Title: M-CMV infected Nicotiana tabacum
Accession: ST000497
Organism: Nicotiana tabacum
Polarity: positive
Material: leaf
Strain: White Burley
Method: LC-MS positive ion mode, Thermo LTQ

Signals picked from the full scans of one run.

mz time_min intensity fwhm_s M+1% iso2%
371.3 2.48 4.1e4 2 - -
377.2 2.48 3.8e4 2 21 -
193.1 2.48 3.1e4 2 - -
519.2 2.48 2.1e4 2 50 -
330.3 2.48 1.8e4 2 - -
416.4 2.48 1.5e4 3 - -
262.2 2.48 1.1e4 4 - -
453.9 2.48 1.1e4 1 - -
496.4 2.49 2.2e4 2 - -
685.0 2.49 1.9e4 4 33 21
334.3 2.49 1.2e4 2 - -
417.4 2.49 3.1e4 2 19 -
85.0 2.49 2.1e4 24 - -
412.3 2.49 1.8e4 2 - -
684.6 2.49 1.3e4 3 66 -
266.2 2.49 1.2e4 13 - -
497.5 2.49 1.2e4 2 - -
116.0 2.50 3.7e4 42 - -
482.4 2.50 1.9e4 2 - -
160.2 2.50 1.6e4 24 - -
483.6 2.50 1.1e4 2 - -
295.1 2.51 5.4e4 3 - -
194.2 2.51 2.4e4 7 - -
274.1 2.51 1.1e4 2 - -
294.3 2.52 1.7e4 4 - -
584.3 2.52 1.1e4 3 - -
405.3 2.52 1.1e4 6 - -
227.1 2.53 4.1e4 2 25 -
276.1 2.53 2.8e4 2 32 -
146.0 2.53 2.6e4 3 - -
258.3 2.53 1.8e4 3 - -
226.2 2.53 1.7e4 7 - -
173.1 2.53 1.3e4 24 - -
249.2 2.53 1.2e4 5 - -
299.2 2.53 1.1e4 2 - -
426.7 2.53 1.0e4 2 - -
470.5 2.53 5.6e4 2 - -
355.2 2.53 5.3e4 2 - -
372.0 2.53 4.7e4 3 - -
392.2 2.53 2.9e4 4 - -
305.2 2.53 2.4e4 18 - -
285.2 2.53 2.3e4 2 - -
377.3 2.53 2.1e4 2 - -
500.6 2.53 1.8e4 6 36 25
271.0 2.53 1.5e4 6 - -
384.3 2.53 1.4e4 3 - -
388.1 2.53 1.3e4 5 - -
353.2 2.53 1.0e4 3 - -
356.1 2.54 2.5e4 2 - -
359.4 2.54 1.1e4 3 - -
375.1 2.54 9.8e3 3 - -
433.4 2.55 3.7e4 2 20 -
413.2 2.55 2.9e4 2 - -
534.2 2.55 1.6e4 3 - -
318.1 2.55 3.0e4 2 29 -
323.2 2.55 2.0e4 2 - -
104.0 2.55 1.6e4 69 - -
303.5 2.56 1.7e4 5 - -
668.0 2.56 1.6e4 4 - -
465.3 2.56 1.3e4 2 48 -
506.4 2.56 1.3e4 3 35 28
505.4 2.56 1.2e4 2 - -
470.4 2.57 5.1e4 2 - -
232.1 2.57 2.2e4 3 - -
516.5 2.57 1.6e4 7 54 -
189.1 2.57 1.3e4 20 - -
426.1 2.57 1.1e4 3 - -
668.1 2.57 1.0e4 7 - -
98.9 2.58 1.3e4 48 - -
380.5 2.58 1.1e4 4 - -
230.1 2.58 1.0e4 5 - -
725.4 2.59 1.8e4 6 - -
381.3 2.60 1.6e4 3 - -
355.0 2.61 5.3e4 2 - -
365.2 2.61 3.8e4 2 25 -
199.0 2.61 4.8e4 24 - -
219.2 2.61 2.2e4 2 - -
252.1 2.61 2.2e4 2 - -
221.2 2.61 2.1e4 2 - -
373.4 2.61 1.5e4 2 - -
220.1 2.61 1.2e4 7 - -
251.1 2.61 1.2e4 2 - -
532.5 2.61 9.8e3 5 - -
225.2 2.62 3.0e4 2 - -
179.2 2.62 2.7e4 3 - -
794.3 2.62 1.2e4 2 - -
237.2 2.62 1.1e4 4 - -
450.3 2.63 3.5e4 2 30 -
162.2 2.63 1.6e4 5 - -
455.4 2.63 1.6e4 2 - -
461.4 2.63 1.5e4 2 - -
576.6 2.63 1.4e4 2 - -
301.3 2.64 3.0e4 15 - -
271.3 2.64 1.6e4 2 - -
338.1 2.64 1.3e4 3 - -
293.3 2.64 1.1e4 2 - -
468.4 2.64 4.0e4 2 49 -
300.0 2.64 3.1e4 2 - -
363.3 2.64 3.1e4 8 32 -
337.0 2.64 3.1e4 2 - -
427.2 2.64 2.0e4 2 - -
426.1 2.64 2.0e4 2 - -
336.1 2.64 1.7e4 1 - -
428.3 2.64 1.5e4 2 - -
347.7 2.64 1.3e4 3 - -
557.9 2.64 1.2e4 2 - -
438.1 2.64 1.2e4 2 - -
492.3 2.64 9.9e3 3 - -
434.1 2.65 5.8e4 2 32 -
190.1 2.65 4.1e4 2 - -
374.2 2.65 3.1e4 1 - -
344.3 2.65 3.0e4 2 - -
259.2 2.65 2.6e4 2 - -
303.2 2.65 1.8e4 2 - -
501.3 2.65 1.7e4 2 - -
388.2 2.65 1.3e4 4 - -
442.1 2.65 1.1e4 3 - -
437.1 2.65 1.1e4 3 - -
349.3 2.65 9.9e3 2 - -
577.2 2.65 9.9e3 4 - -
353.0 2.65 5.3e4 1 - -
375.1 2.65 5.1e4 2 - -
590.1 2.65 2.4e4 3 - -
453.5 2.65 2.3e4 4 - -
454.4 2.65 1.6e4 2 - -
443.0 2.65 1.5e4 3 - -
459.4 2.66 5.1e4 2 - -
413.2 2.66 3.7e4 2 34 -
381.2 2.66 2.9e4 2 41 23
245.1 2.66 1.4e4 4 - -
574.2 2.66 1.4e4 4 - -
576.2 2.66 1.3e4 4 - -
506.4 2.66 1.3e4 3 - -
612.2 2.66 1.0e4 3 - -
384.3 2.66 1.0e4 3 - -
591.2 2.67 4.4e4 2 33 20
609.3 2.67 4.4e4 2 29 -
628.3 2.67 4.1e4 2 46 -
608.1 2.67 3.5e4 1 - -
258.0 2.67 2.9e4 2 - -
110.1 2.67 2.8e4 2 - -
423.2 2.67 2.8e4 2 - -
216.2 2.67 2.6e4 3 - -
621.3 2.67 2.6e4 2 - -
625.2 2.67 2.4e4 2 - -
385.3 2.67 2.3e4 2 - -
834.3 2.67 2.3e4 2 41 21
302.2 2.67 2.3e4 7 - -
575.2 2.67 1.8e4 2 - -
458.5 2.67 1.7e4 3 - -
456.4 2.67 1.6e4 4 - -
468.1 2.67 1.5e4 2 - -
611.2 2.67 1.5e4 2 - -
458.1 2.67 1.4e4 4 - -
113.1 2.67 1.1e4 4 - -
499.2 2.67 3.1e4 2 50 -
385.9 2.67 3.0e4 2 - -
597.1 2.67 3.0e4 2 41 20
306.2 2.67 2.6e4 2 31 30
422.2 2.67 1.8e4 3 - -
319.1 2.67 1.4e4 3 - -
620.2 2.67 1.2e4 3 - -
603.3 2.67 1.2e4 4 60 -
596.2 2.67 1.1e4 4 - -
257.3 2.67 1.0e4 2 - -
183.3 2.68 2.7e4 3 - -
389.3 2.68 2.7e4 2 - -
316.2 2.68 1.9e4 5 - -
387.2 2.68 1.6e4 2 - -
457.2 2.68 1.4e4 3 - -
485.0 2.68 1.3e4 2 - -
347.3 2.69 5.4e4 3 30 -
713.6 2.69 2.6e4 2 - -
386.4 2.69 1.6e4 5 - -
266.2 2.69 1.2e4 6 - -
339.3 2.69 1.0e4 2 - -
174.1 2.70 3.6e4 2 - -
150.1 2.70 3.6e4 8 - -
334.2 2.70 2.2e4 2 - -
336.4 2.70 1.1e4 4 - -
346.3 2.70 1.1e4 4 - -
702.3 2.70 2.0e4 3 26 -
407.2 2.70 1.4e4 3 - -
707.6 2.70 1.2e4 3 61 -
295.2 2.71 1.9e4 4 - -
578.5 2.71 1.2e4 8 - -
838.7 2.72 1.1e4 2 68 -
344.3 2.72 5.9e4 2 29 -
465.4 2.72 3.5e4 2 29 -
162.1 2.72 1.2e4 4 - -
192.1 2.72 1.0e4 4 - -
457.4 2.73 2.5e4 3 - -
460.3 2.73 2.3e4 2 - -
324.5 2.73 1.4e4 2 - -
452.2 2.73 1.3e4 4 - -
377.4 2.74 3.3e4 2 42 -
427.6 2.74 2.4e4 5 - -
519.2 2.74 2.0e4 2 36 25
413.6 2.74 1.2e4 3 - -
325.8 2.74 1.1e4 2 - -
320.9 2.75 3.0e4 3 - -
721.6 2.75 1.7e4 2 - -
428.3 2.75 1.4e4 4 - -
357.3 2.75 1.2e4 2 - -
482.4 2.75 4.5e4 2 37 -
445.4 2.75 3.1e4 2 47 -
484.1 2.75 2.8e4 5 38 -
490.3 2.75 2.1e4 2 31 -
190.1 2.75 2.1e4 6 - -
468.3 2.75 2.1e4 3 - -
441.4 2.75 2.0e4 5 - -
272.3 2.75 1.6e4 3 - -
469.4 2.75 1.5e4 3 - -
283.2 2.75 1.3e4 5 - -
439.3 2.76 5.2e4 2 - -
853.9 2.76 2.3e4 2 - -
476.5 2.76 1.8e4 2 - -
456.4 2.76 1.6e4 2 - -
489.4 2.76 1.5e4 6 - -
406.3 2.76 1.3e4 4 - -
505.0 2.76 1.2e4 4 - -
342.2 2.76 1.2e4 2 - -
224.1 2.77 5.1e4 2 - -
851.8 2.77 5.1e4 2 - -
231.6 2.77 4.6e4 2 - -
849.6 2.77 4.4e4 2 - -
480.0 2.77 3.8e4 2 42 -
275.0 2.77 2.7e4 2 - -
154.1 2.77 2.5e4 2 - -
654.0 2.77 2.4e4 3 48 -
656.2 2.77 2.3e4 3 - -
340.2 2.77 2.2e4 3 - -
487.5 2.77 2.1e4 2 - -
387.1 2.77 1.9e4 2 - -
380.1 2.77 1.5e4 2 - -
274.2 2.77 1.4e4 4 - -
500.9 2.77 1.3e4 2 - -
233.2 2.77 1.2e4 5 - -
451.5 2.77 1.2e4 4 - -
740.5 2.77 1.1e4 4 - -
492.7 2.77 1.0e4 2 - -
667.1 2.77 1.0e4 2 43 -
260.1 2.77 1.0e4 6 - -
322.1 2.77 1.0e4 10 - -
331.2 2.77 6.0e4 3 13 -
854.8 2.77 2.8e4 2 - -
284.0 2.77 2.3e4 2 - -
502.3 2.77 2.3e4 3 - -
651.2 2.77 2.0e4 2 63 -
536.2 2.77 2.0e4 2 48 -
425.3 2.77 1.7e4 3 - -
556.3 2.77 1.7e4 2 44 -
343.2 2.77 1.7e4 2 - -
606.3 2.77 1.6e4 4 - -
435.4 2.77 1.6e4 2 - -
352.2 2.77 1.5e4 4 - -
620.3 2.77 1.4e4 3 - -
857.5 2.77 1.4e4 2 - -
326.2 2.77 1.3e4 5 - -
540.3 2.77 1.2e4 3 - -
674.4 2.77 1.2e4 2 - -
615.8 2.77 1.2e4 3 - -
156.1 2.77 1.1e4 2 - -
679.5 2.77 1.1e4 3 - -
668.4 2.77 1.1e4 3 - -
644.0 2.77 1.0e4 2 - -
350.9 2.78 2.4e4 2 - -
486.2 2.78 1.7e4 4 - -
589.9 2.78 1.4e4 2 - -
498.1 2.78 1.3e4 3 - -
348.2 2.78 1.1e4 3 - -
453.4 2.78 1.1e4 5 - -
160.2 2.79 2.1e4 5 - -
414.2 2.79 1.6e4 2 - -
244.2 2.79 1.2e4 12 - -
597.5 2.79 9.8e3 2 - -
440.3 2.80 2.2e4 6 - -
434.2 2.80 1.6e4 11 - -
126.1 2.80 1.0e4 11 - -
282.2 2.80 3.9e4 2 - -
194.2 2.80 3.1e4 3 - -
379.2 2.80 2.1e4 3 - -
236.2 2.80 1.8e4 3 - -
309.3 2.80 1.7e4 2 - -
496.4 2.80 1.4e4 4 - -
437.4 2.80 1.3e4 3 - -
575.4 2.80 1.3e4 2 - -
193.4 2.80 1.2e4 2 - -
310.2 2.80 1.0e4 4 - -
358.3 2.81 5.5e4 2 25 -
570.0 2.81 3.4e4 2 - -
187.2 2.81 1.5e4 4 - -
373.3 2.81 1.4e4 2 - -
328.3 2.81 1.1e4 7 - -
424.1 2.82 4.9e4 2 - -
353.2 2.82 3.7e4 2 25 -
429.4 2.82 2.4e4 3 - -
454.4 2.82 1.2e4 2 - -
175.2 2.82 4.9e4 2 - -
209.2 2.82 2.0e4 4 - -
176.2 2.82 1.7e4 4 - -
672.3 2.82 1.6e4 2 61 -
442.1 2.82 1.6e4 2 - -
324.0 2.82 1.1e4 5 - -
375.2 2.83 2.2e4 3 - -
271.3 2.83 2.1e4 3 - -
303.4 2.83 2.0e4 4 - -
401.1 2.83 1.9e4 3 - -
296.0 2.83 1.5e4 7 - -
214.2 2.83 1.5e4 13 - -
452.0 2.83 1.1e4 2 - -
340.3 2.84 5.1e4 2 37 16
302.2 2.84 2.6e4 3 - -
317.3 2.84 2.4e4 2 - -
307.2 2.84 1.3e4 3 - -
101.0 2.84 1.2e4 14 - -
323.5 2.84 1.0e4 3 - -
398.1 2.85 2.9e4 2 - -
318.2 2.85 1.9e4 2 - -
297.1 2.85 1.3e4 7 - -
782.3 2.85 1.1e4 5 - -
473.4 2.85 1.0e4 3 - -
252.0 2.85 5.7e4 2 - -
257.2 2.85 5.5e4 2 22 -
258.1 2.85 1.1e4 4 - -
298.1 2.85 1.0e4 4 - -
425.3 2.86 4.6e4 2 23 -
469.3 2.86 1.4e4 2 - -
471.4 2.86 1.0e4 2 - -
260.1 2.86 1.0e4 2 - -
188.1 2.87 5.2e4 2 - -
416.4 2.87 4.7e4 2 29 10
488.2 2.87 1.6e4 2 - -
362.2 2.87 1.5e4 2 - -
522.1 2.87 1.4e4 10 - -
493.4 2.87 1.3e4 2 44 -
562.9 2.87 6.1e4 2 43 14
484.4 2.87 5.7e4 2 37 17
337.2 2.87 1.6e4 3 - -
438.3 2.87 1.2e4 4 - -
367.3 2.87 1.2e4 3 - -
788.1 2.87 9.9e3 3 67 -
563.1 2.88 6.0e4 4 43 14
356.0 2.88 5.8e4 2 - -
339.1 2.88 4.0e4 4 - -
361.2 2.88 2.6e4 2 - -
562.2 2.88 1.7e4 3 - -
357.3 2.88 1.2e4 3 - -
440.3 2.89 2.9e4 2 - -
287.1 2.89 2.7e4 24 - -
392.1 2.89 2.5e4 8 - -
355.3 2.89 2.1e4 2 - -
419.6 2.89 1.9e4 4 - -
373.2 2.89 1.7e4 3 - -
558.1 2.89 1.1e4 3 - -
439.5 2.89 1.1e4 5 - -
286.3 2.90 3.1e4 3 - -
390.1 2.90 3.0e4 2 - -
809.7 2.90 1.6e4 2 57 -
395.3 2.90 1.5e4 3 - -
178.1 2.90 1.5e4 10 - -
523.0 2.90 1.3e4 3 - -
227.2 2.90 2.0e4 2 - -
326.2 2.90 1.6e4 2 - -
295.1 2.90 1.4e4 11 - -
331.3 2.90 1.3e4 3 - -
523.2 2.90 1.2e4 4 - -
504.7 2.90 1.0e4 7 - -
402.2 2.90 1.0e4 4 - -
317.3 2.91 4.0e4 3 - -
379.4 2.91 2.0e4 2 - -
92.1 2.91 1.4e4 13 - -
394.2 2.91 1.3e4 2 - -
399.4 2.91 1.2e4 2 - -
230.2 2.91 1.1e4 4 - -
226.2 2.91 1.0e4 10 - -
506.2 2.92 2.1e4 2 49 -
578.9 2.92 1.8e4 4 - -
321.2 2.92 1.8e4 2 - -
162.1 2.92 1.4e4 10 - -
338.2 2.92 1.2e4 5 - -
240.1 2.93 1.6e4 3 - -
390.5 2.93 1.1e4 4 - -
672.0 2.93 9.9e3 3 - -
365.3 2.95 4.2e4 2 18 -
251.2 2.95 2.2e4 3 - -
360.1 2.95 2.0e4 1 - -
403.5 2.95 1.8e4 3 - -
413.5 2.95 1.1e4 6 - -
216.2 2.96 2.7e4 3 - -
758.5 2.96 1.5e4 3 - -
480.1 2.96 1.2e4 4 - -
364.2 2.96 1.2e4 1 - -
528.4 2.96 9.8e3 2 - -
399.3 2.97 5.4e4 2 20 -
430.8 2.97 1.6e4 2 - -
290.1 2.97 2.9e4 2 - -
369.2 2.97 2.4e4 3 - -
590.1 2.97 1.9e4 2 60 -
319.1 2.97 1.7e4 2 - -
